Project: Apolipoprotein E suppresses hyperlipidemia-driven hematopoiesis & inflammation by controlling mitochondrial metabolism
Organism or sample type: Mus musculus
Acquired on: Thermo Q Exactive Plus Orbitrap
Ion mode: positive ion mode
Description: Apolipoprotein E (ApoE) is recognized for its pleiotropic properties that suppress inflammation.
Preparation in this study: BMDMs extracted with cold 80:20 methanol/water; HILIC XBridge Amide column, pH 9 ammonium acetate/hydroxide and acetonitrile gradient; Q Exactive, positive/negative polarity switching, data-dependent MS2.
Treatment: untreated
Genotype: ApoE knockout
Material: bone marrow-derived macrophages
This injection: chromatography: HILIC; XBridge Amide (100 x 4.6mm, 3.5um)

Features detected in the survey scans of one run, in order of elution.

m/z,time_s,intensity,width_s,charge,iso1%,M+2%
646.5194,349,2.0e5,8,-,-,-
685.4309,349,2.0e5,10,3,130,-
680.6505,349,1.9e5,14,3,98,-
705.1093,349,1.9e5,10,3,68,-
651.3006,349,1.7e5,10,3,95,-
685.9881,349,1.6e5,5,-,-,-
690.3216,349,1.5e5,10,3,172,-
670.7558,349,1.5e5,12,3,174,-
705.2198,349,1.5e5,12,3,66,-
724.7865,349,1.5e5,14,-,-,-
641.5168,349,1.4e5,8,3,73,-
636.8462,349,1.4e5,14,-,-,-
695.2141,349,1.3e5,8,3,180,-
700.2159,349,1.3e5,12,3,86,-
641.6279,349,1.3e5,10,-,-,-
675.6456,349,1.3e5,10,-,-,-
666.4213,349,1.3e5,14,-,-,-
702.5401,349,1.3e5,12,-,-,-
720.0060,349,1.3e5,8,-,-,-
636.6242,349,1.3e5,7,-,-,-
680.9282,349,1.2e5,12,-,-,-
626.9519,349,1.2e5,12,-,-,-
729.6777,349,1.2e5,14,-,-,-
636.6005,349,1.2e5,12,-,-,-
632.3002,349,1.1e5,14,-,-,-
689.6332,349,1.1e5,12,-,-,-
656.0795,349,1.1e5,8,3,190,-
725.0086,349,1.1e5,8,-,-,-
661.5293,349,1.0e5,7,-,-,-
719.7800,349,1.0e5,14,-,-,-
697.5624,349,1.0e5,12,-,-,-
729.5683,349,1.0e5,8,-,-,-
656.6367,349,9.9e4,14,-,-,-
626.8409,349,9.7e4,7,-,-,-
695.7690,349,9.6e4,10,-,-,-
736.0853,349,9.3e4,10,-,-,-
627.5966,349,8.7e4,8,-,-,-
724.9535,349,8.3e4,14,-,-,-
631.8983,349,8.1e4,10,-,-,-
796.4951,349,8.0e4,12,-,-,-
